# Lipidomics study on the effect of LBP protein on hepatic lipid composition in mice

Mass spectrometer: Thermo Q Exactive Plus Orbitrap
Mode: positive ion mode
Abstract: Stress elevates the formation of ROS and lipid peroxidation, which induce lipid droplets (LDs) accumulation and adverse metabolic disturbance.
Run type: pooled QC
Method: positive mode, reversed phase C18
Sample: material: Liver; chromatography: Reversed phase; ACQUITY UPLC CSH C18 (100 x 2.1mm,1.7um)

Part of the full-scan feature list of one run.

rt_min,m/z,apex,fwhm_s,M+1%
2.48,674.4676,7.9e5,11,49
2.48,506.3271,4.2e5,16,28
2.48,438.3812,3.3e5,15,30
2.52,508.3791,1.0e6,12,32
2.52,439.2398,3.9e5,18,24
2.52,536.3741,3.4e5,14,-
2.57,364.2176,1.7e6,19,20
2.59,559.5226,2.4e6,14,39
2.59,468.3111,1.5e6,12,26
2.61,263.2383,3.8e6,18,19
2.61,534.4546,1.7e6,10,35
2.61,245.2277,8.1e5,18,20
2.61,302.2468,8.0e5,15,20
2.66,650.4432,6.7e6,15,39
2.66,672.4256,5.6e5,22,35
2.72,402.3963,4.9e5,11,25
2.72,312.3640,4.6e5,11,24
2.72,408.2954,3.3e5,12,27
2.77,288.9233,7.2e5,31,-
2.79,358.3697,3.2e6,14,23
2.79,300.2911,9.7e5,11,24
2.84,638.4067,4.5e5,12,-
2.86,428.3758,6.1e5,12,39
2.89,562.3296,5.8e6,9,29
2.89,676.4585,7.7e5,23,44
2.89,608.3945,5.9e5,15,29
2.89,624.2993,4.1e5,12,37
2.91,1069.7228,5.5e6,7,57
2.91,614.3447,2.6e6,12,31
2.91,1047.7407,2.6e6,9,56
2.91,608.3271,2.1e6,12,32
2.91,543.3470,1.2e6,11,57
2.91,287.2381,6.2e5,9,27
2.91,676.3152,6.2e5,12,33
2.91,554.3388,5.7e5,9,53
2.91,1137.7090,5.3e5,8,75
2.91,524.1532,5.2e5,5,-
2.91,744.3017,5.0e5,11,35
2.91,630.3102,4.9e5,12,-
2.91,805.0304,4.2e5,7,89
2.91,646.2826,4.0e5,11,-
2.91,623.2910,3.6e5,12,-
2.93,269.2276,8.0e6,11,21
2.93,808.0383,5.8e5,8,94
2.93,682.3314,5.4e5,12,27
2.95,524.3368,1.7e6,12,-
2.95,524.3140,8.6e5,11,-
2.95,627.4745,6.9e5,11,36
2.95,506.3631,3.9e5,9,42
2.95,336.3275,3.7e5,12,-
2.95,644.3242,3.5e5,14,-
2.95,326.3068,3.5e5,11,-
2.97,511.5222,1.2e6,8,37
2.97,381.2439,4.2e5,9,-
3.00,622.4115,1.2e6,27,-
3.00,354.3381,9.7e5,12,22
3.00,297.2912,7.4e5,12,24
3.00,435.1840,6.7e5,11,26
3.00,376.3202,4.7e5,11,25
3.00,503.1718,3.5e5,12,-
3.02,550.3894,4.3e6,13,33
3.02,554.1784,1.6e6,11,45
3.02,371.1029,6.2e5,12,36
3.04,1027.6758,5.2e5,8,54
3.04,572.3710,4.6e5,11,41
3.04,285.2224,4.6e5,11,-
3.04,522.3246,4.4e5,9,24
3.04,1049.6562,3.6e5,8,-
3.07,537.5379,1.3e6,8,28
3.09,504.3085,9.5e6,14,27
3.09,526.2907,2.5e6,14,28
3.09,588.2617,9.4e5,15,36
3.09,482.2938,6.0e5,11,-
3.09,594.2790,5.2e5,15,-
3.09,1007.6089,5.1e5,11,53
3.11,985.6281,1.3e6,11,51
3.11,341.3064,1.2e6,14,22
3.11,1005.6931,1.1e6,11,61
3.11,566.2793,9.9e5,12,24
3.11,581.2433,4.8e5,11,33
3.11,501.3003,4.8e5,10,65
3.11,370.3696,4.7e5,11,-
3.11,623.4152,4.3e5,27,-
3.11,1001.5941,4.3e5,11,53
3.13,963.6457,6.1e6,8,55
3.13,270.3167,3.5e6,10,21
3.13,464.3158,1.3e6,12,30
3.13,247.2432,1.2e6,22,-
3.13,304.2624,1.2e6,31,22
3.13,1444.9638,5.9e5,7,81
3.13,520.2832,4.5e5,14,-
3.15,265.2538,3.9e6,20,-
3.15,441.2554,6.8e5,25,-
3.15,801.5470,4.8e5,11,39
3.15,541.9137,4.4e5,8,81
3.15,662.4430,4.3e5,14,39
3.15,455.3081,4.0e5,14,-
3.15,691.4777,3.4e5,12,-
3.18,407.2600,1.3e6,22,26
3.18,656.2497,3.4e5,13,-
3.20,508.3424,1.7e6,12,33
3.20,647.5072,1.4e6,19,40
3.20,382.2054,6.1e5,22,-
3.20,426.2913,5.1e5,22,24
3.23,266.2571,7.3e5,22,-
3.23,690.4740,7.3e5,14,-
3.23,468.4074,4.8e5,12,32
3.27,678.4738,7.2e5,16,39
3.32,479.1717,6.1e5,12,23
3.32,434.2209,4.3e5,22,-
3.32,415.2382,3.7e5,11,-
3.34,366.2331,2.9e6,23,21
3.34,411.1837,8.4e5,11,23
3.34,227.2130,5.0e5,11,16
3.34,271.2280,4.5e5,15,20
3.34,432.3897,3.5e5,12,-
3.36,408.3103,4.2e6,12,25
3.36,228.1970,3.7e6,11,14
3.36,284.2956,7.7e5,11,22
3.36,424.2843,6.8e5,11,27
3.36,266.1739,4.1e5,11,-
3.38,694.4690,7.2e5,10,39
3.38,250.1790,6.5e5,12,15
3.43,384.3642,1.8e6,12,30
3.45,296.2963,4.0e5,20,19
3.52,510.3948,7.0e5,14,32
3.54,538.3898,3.5e6,12,28
3.56,560.3717,8.6e5,8,31
3.59,394.2186,8.1e5,12,26
3.59,518.3248,4.5e5,16,26
3.61,466.3320,8.6e5,11,28
3.63,424.2847,6.7e5,10,25
3.63,250.1792,6.2e5,11,16
3.63,430.3667,3.3e5,12,28
3.66,431.3867,1.9e6,11,27
3.66,228.1972,1.7e6,11,15
3.66,244.1921,5.6e5,11,13
3.73,468.3479,3.7e5,11,34
3.77,298.3120,3.5e5,11,24
3.84,678.4751,1.7e6,20,40
3.96,565.3679,4.8e5,11,30
4.00,688.3743,4.5e5,11,55
4.00,716.4067,3.9e5,12,46
4.07,328.3227,8.2e5,14,23
4.22,552.3127,4.3e5,11,33
4.29,552.4054,3.5e6,13,31
4.40,628.1986,2.2e6,11,56
4.40,567.5853,1.7e6,8,42
4.42,325.3228,4.5e5,11,24
4.45,409.2758,4.3e5,10,21
4.51,593.6015,8.2e5,11,44
4.58,619.6173,2.7e6,8,43
4.58,510.3583,1.4e6,11,30
4.61,332.2938,1.0e6,11,19
4.61,394.2648,9.5e5,10,19
4.61,319.2646,7.9e5,9,22
4.61,293.2852,5.2e5,10,21
4.61,435.2917,4.0e5,10,29
4.63,546.4397,1.1e6,12,40
4.65,718.5061,3.6e5,12,41
4.67,426.4690,3.3e5,11,27
4.79,288.9233,9.9e5,249,6
4.79,220.9358,4.8e5,188,-
4.83,443.2703,7.5e5,10,27
4.83,437.2610,4.5e5,11,28
4.83,747.5968,4.0e5,8,42
4.83,381.2996,4.0e5,10,21
4.83,507.3686,3.9e5,16,27
4.83,502.4129,3.3e5,16,32
4.85,558.4398,7.3e6,11,43
4.85,511.2585,3.9e5,11,22
4.88,619.6175,3.5e5,11,-
4.90,413.2684,8.5e5,11,27
4.90,336.3276,5.2e5,8,22
4.90,721.3606,3.6e5,8,48
4.92,391.2862,1.3e6,12,27
4.95,533.3843,7.0e5,22,32
4.95,436.3444,3.8e5,12,30
4.99,312.3276,9.0e5,11,22
5.01,456.4437,7.7e5,11,32
5.32,755.5652,4.3e5,8,53
5.39,860.6721,3.7e5,10,51
5.43,496.3789,4.3e5,10,28
5.46,567.3835,6.0e5,8,32
5.48,326.3434,6.3e5,8,24
5.48,490.4284,5.2e5,11,31
5.48,816.6457,4.1e5,8,48
5.55,538.1477,7.7e5,8,50
5.57,772.6192,4.2e5,8,44
5.60,411.3468,3.4e5,8,22
5.67,728.5929,4.8e5,8,41
5.76,326.3433,3.9e5,7,21
5.76,684.5667,3.7e5,8,46
5.78,431.1811,1.8e6,7,28
5.85,640.5396,3.3e5,10,39
5.90,702.2177,4.8e6,7,64
5.90,729.2285,5.9e5,6,-
5.92,580.4368,9.0e5,8,32
5.92,730.2532,5.2e5,7,73
5.94,884.5481,6.7e6,8,55
